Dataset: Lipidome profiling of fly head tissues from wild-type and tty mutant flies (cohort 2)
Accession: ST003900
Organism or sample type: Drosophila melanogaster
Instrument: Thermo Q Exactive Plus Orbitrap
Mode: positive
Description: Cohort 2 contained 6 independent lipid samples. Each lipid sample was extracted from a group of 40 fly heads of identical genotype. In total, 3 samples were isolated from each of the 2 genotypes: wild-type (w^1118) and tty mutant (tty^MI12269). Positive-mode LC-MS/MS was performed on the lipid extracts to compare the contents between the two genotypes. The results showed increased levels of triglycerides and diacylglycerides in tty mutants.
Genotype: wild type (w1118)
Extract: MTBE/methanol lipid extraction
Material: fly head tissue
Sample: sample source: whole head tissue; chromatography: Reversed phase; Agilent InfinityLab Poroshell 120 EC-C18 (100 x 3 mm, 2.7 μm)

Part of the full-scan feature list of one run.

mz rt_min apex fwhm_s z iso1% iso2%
464.130 9.21 1.5e5 5 - - -
425.366 9.21 1.4e5 3 - - -
576.260 9.22 8.4e5 13 - - -
534.355 9.22 7.6e5 14 1 31 -
579.412 9.22 5.2e5 10 1 42 -
1029.631 9.22 4.2e5 9 1 86 -
1007.604 9.22 3.8e5 10 2 68 -
686.504 9.22 3.3e5 12 - - -
999.584 9.22 3.3e5 6 - - -
986.043 9.22 2.4e5 4 - - -
1017.631 9.22 2.4e5 7 2 114 -
526.275 9.22 2.1e5 11 - - -
945.689 9.22 1.8e5 6 1 73 -
473.345 9.22 1.7e5 11 - - -
988.587 9.22 1.7e5 6 - - -
974.550 9.22 1.4e5 3 - - -
594.307 9.22 1.3e5 4 - - -
306.263 9.23 9.3e5 14 1 21 -
999.083 9.23 5.7e5 8 - - -
1020.105 9.23 5.1e5 8 1 33 -
467.376 9.23 4.3e5 14 - - -
725.985 9.23 3.7e5 4 - - -
477.962 9.23 3.2e5 11 1 38 -
756.931 9.23 2.9e5 6 2 61 -
736.409 9.23 2.8e5 7 - - -
738.491 9.23 2.7e5 4 - - -
503.282 9.23 2.5e5 6 - - -
369.124 9.23 2.2e5 11 - - -
1000.041 9.23 2.0e5 9 - - -
1006.564 9.23 1.9e5 8 - - -
967.066 9.23 1.8e5 9 - - -
480.156 9.23 1.7e5 15 - - -
306.278 9.23 1.5e5 10 - - -
392.339 9.23 1.5e5 6 - - -
917.561 9.23 1.5e5 3 - - -
439.210 9.23 1.3e5 10 - - -
529.279 9.24 3.8e5 12 - - -
570.281 9.24 2.3e5 11 - - -
768.423 9.24 2.3e5 7 - - -
979.063 9.24 2.1e5 7 - - -
